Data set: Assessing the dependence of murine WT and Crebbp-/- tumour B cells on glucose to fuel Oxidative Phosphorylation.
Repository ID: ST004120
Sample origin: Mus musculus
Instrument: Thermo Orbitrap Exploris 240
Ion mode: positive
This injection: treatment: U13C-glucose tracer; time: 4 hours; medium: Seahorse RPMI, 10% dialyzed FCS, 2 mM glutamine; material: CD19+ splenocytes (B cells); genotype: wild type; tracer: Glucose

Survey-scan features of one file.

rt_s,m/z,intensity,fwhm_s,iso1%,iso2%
5,104.071,2.2e6,3,-,-
10,104.071,2.4e6,7,-,-
15,234.077,2.9e6,4,-,-
15,104.071,2.4e6,6,-,-
16,100.076,4.9e6,6,-,-
17,234.077,3.2e6,6,-,-
18,161.107,2.4e6,12,-,-
19,202.078,1.3e6,6,-,-
20,85.076,1.0e6,4,-,-
24,104.071,2.5e6,10,-,-
26,100.076,5.2e6,16,-,-
27,104.071,2.4e6,5,-,-
28,100.076,4.8e6,8,-,-
30,104.071,2.5e6,4,-,-
31,234.077,3.3e6,20,-,-
54,100.076,5.3e6,13,-,-
55,234.077,3.3e6,10,-,-
57,85.076,1.0e6,5,-,-
63,234.077,3.5e6,8,-,-
63,104.071,2.7e6,6,-,-
66,234.077,3.2e6,4,-,-
69,161.107,2.4e6,49,-,-
69,214.091,2.4e6,5,6,-
69,85.076,1.0e6,5,-,-
69,98.071,9.9e5,4,-,-
70,194.085,1.8e6,14,-,-
70,112.087,1.2e6,28,-,-
70,212.099,9.1e5,4,-,-
72,836.544,4.0e6,9,51,29
73,812.544,2.5e6,8,53,-
73,788.544,2.3e6,9,48,27
75,638.337,1.7e7,10,35,8
75,621.311,3.7e6,10,30,-
75,670.468,1.9e6,11,47,13
75,610.185,1.9e6,10,49,33
75,774.544,1.4e6,13,48,-
75,698.499,1.1e6,10,53,14
75,776.560,1.1e6,14,51,-
76,654.332,2.6e7,10,36,7
76,637.306,3.0e6,9,37,10
76,750.545,1.9e6,15,48,-
76,72.704,1.3e6,10,-,-
76,716.523,1.1e6,17,-,-
76,790.539,9.1e5,13,49,-
77,748.528,5.8e6,13,47,-
77,740.523,3.0e6,14,45,-
77,792.555,2.4e6,14,54,-
77,764.523,2.3e6,14,53,-
77,766.540,2.1e6,16,51,-
77,384.772,1.5e6,9,56,-
77,536.166,1.4e6,12,39,25
78,808.586,1.1e7,14,50,-
78,742.637,7.5e6,19,43,12
78,768.555,7.4e6,16,53,13
78,806.570,6.5e6,14,58,-
78,785.586,6.3e6,15,-,-
78,548.301,6.1e6,13,34,7
78,724.528,4.6e6,13,46,-
78,531.274,2.9e6,11,38,6
78,834.602,2.6e6,16,57,-
78,818.607,2.1e6,14,56,-
78,752.560,1.8e6,16,47,-
78,744.555,1.7e6,16,-,-
78,391.285,1.6e6,13,26,-
78,836.617,1.3e6,16,50,-
78,782.570,3.4e7,15,47,-
78,810.602,1.4e7,16,53,15
78,171.113,3.7e6,9,-,-
78,768.590,3.5e6,16,54,-
78,756.555,2.7e6,15,47,-
78,780.554,2.7e6,15,48,-
78,792.591,2.2e6,14,55,-
78,741.640,1.8e6,19,-,-
78,832.586,1.7e6,14,50,-
78,730.539,1.7e6,14,45,-
78,86.952,1.6e6,11,-,-
78,770.607,1.4e6,15,-,-
78,256.850,1.2e6,10,55,-
79,794.607,8.0e6,16,52,15
79,737.580,4.0e6,18,44,12
79,84.286,1.7e6,15,-,-
79,718.576,1.6e6,16,53,-
80,758.570,3.4e7,15,45,-
80,760.586,2.1e7,17,44,15
80,732.554,1.5e7,15,40,-
80,784.586,1.2e7,16,-,-
80,746.607,7.3e6,18,-,-
80,763.596,4.5e6,17,46,13
80,706.539,4.1e6,17,45,13
80,735.574,4.0e6,18,-,-
80,716.612,2.4e6,19,-,-
80,709.549,1.2e6,15,-,-
80,799.536,1.1e6,16,-,-
80,355.285,1.1e6,12,-,-
80,373.295,1.0e6,12,22,-
80,84.510,1.0e6,16,-,-
80,748.613,8.8e5,17,24,-
81,786.602,1.2e7,17,48,10
81,744.591,3.0e6,16,43,-
81,390.322,2.3e6,12,-,-
81,415.227,8.9e5,15,-,-
82,450.379,1.4e6,13,-,-
83,734.571,1.0e7,17,-,-
83,846.443,3.3e6,10,51,-
83,422.348,1.9e6,14,29,-
83,282.142,9.5e5,12,-,-
84,432.238,2.4e8,14,27,4
84,415.212,1.5e8,15,26,4
84,747.610,3.2e6,18,-,-
84,202.078,3.0e6,39,-,-
84,397.201,1.5e6,11,27,-
84,736.575,1.3e6,17,-,-
84,135.080,9.2e5,13,-,-
85,703.575,5.9e6,16,46,17
85,387.193,8.7e5,9,31,-
86,281.138,4.9e6,15,-,-
86,432.254,1.7e6,12,30,-
86,295.118,1.2e6,11,18,-
87,686.574,1.9e7,17,45,11
87,713.609,5.6e6,18,-,-
87,685.578,5.1e6,17,-,-
87,770.501,3.6e6,14,49,15
87,119.085,3.1e6,13,10,-
87,460.270,2.4e6,17,-,-
87,798.533,2.0e6,16,-,-
87,331.285,1.0e6,23,20,-
87,76.286,9.6e5,13,-,-
87,348.311,9.1e5,23,-,-
87,473.265,8.8e5,16,-,-
88,714.606,2.1e7,18,45,-
88,811.669,1.9e6,17,41,8
88,813.685,1.9e6,18,46,15
88,458.234,1.6e6,17,-,-
88,228.196,1.5e6,11,14,-
88,769.506,1.1e6,12,-,-
88,79.401,1.1e6,15,-,-
88,732.615,1.0e6,9,52,-
88,523.359,1.0e6,10,-,-
89,524.371,4.5e7,11,28,5
90,100.076,5.8e6,20,-,-
91,496.340,4.5e7,9,27,5
91,522.356,3.2e6,10,-,-
91,510.356,2.8e6,11,-,-
91,482.324,9.8e5,10,28,-
92,400.342,7.4e6,9,24,3
92,372.311,3.3e6,7,22,-
92,482.361,1.0e6,9,31,-
93,343.296,1.0e6,5,-,-
94,185.128,1.7e6,9,-,-
94,344.280,1.1e6,5,18,-
94,300.202,8.7e5,4,-,-
95,114.091,5.0e6,19,6,-
95,239.139,2.6e6,5,14,-
95,194.084,1.4e6,5,-,-
95,228.123,1.2e6,4,-,-
95,505.222,1.1e6,3,-,-
96,185.097,3.8e6,9,8,-
96,190.107,1.4e6,3,10,-
97,104.071,9.1e6,5,-,-
98,171.113,1.6e7,14,9,1
99,234.077,1.2e7,5,-,-
99,194.118,3.3e6,7,-,-
99,190.107,1.7e6,11,8,-
99,220.118,1.5e6,6,12,-
99,186.124,1.2e6,17,-,-
100,212.095,1.2e8,21,8,-
100,95.061,1.4e6,6,-,-
100,213.095,8.7e5,19,-,-
100,118.086,1.8e6,63,-,-
101,104.071,9.6e6,6,5,-
102,194.118,2.7e6,16,-,-
102,369.352,1.2e6,16,29,-
102,212.102,9.4e5,20,-,-
103,214.091,5.5e6,20,-,-
103,235.080,1.1e6,23,-,-
104,172.097,1.5e6,14,9,-
105,423.183,2.7e6,27,16,11
105,112.087,2.1e6,24,7,-
105,315.159,1.7e6,17,12,5
105,95.061,1.4e6,17,-,-
106,234.077,1.3e7,15,-,-
106,656.253,1.2e6,17,26,12
107,212.099,1.9e6,6,-,-
107,250.051,1.6e6,25,10,7
109,100.076,4.9e6,4,-,-
109,445.165,4.1e6,17,14,2
109,212.089,1.2e6,10,-,-
111,104.071,6.5e6,6,-,-
111,192.138,1.0e6,29,-,-
112,172.097,1.2e6,15,-,-
115,185.128,1.5e6,28,-,-
117,104.071,5.2e6,5,-,-
119,104.071,4.3e6,7,-,-
122,100.076,4.9e6,12,-,-
126,103.087,1.1e6,4,-,-
126,98.071,1.0e6,7,-,-
127,104.071,3.1e6,6,-,-
132,104.071,2.7e6,5,-,-
134,100.076,5.4e6,17,-,-
143,122.097,2.0e6,7,-,-
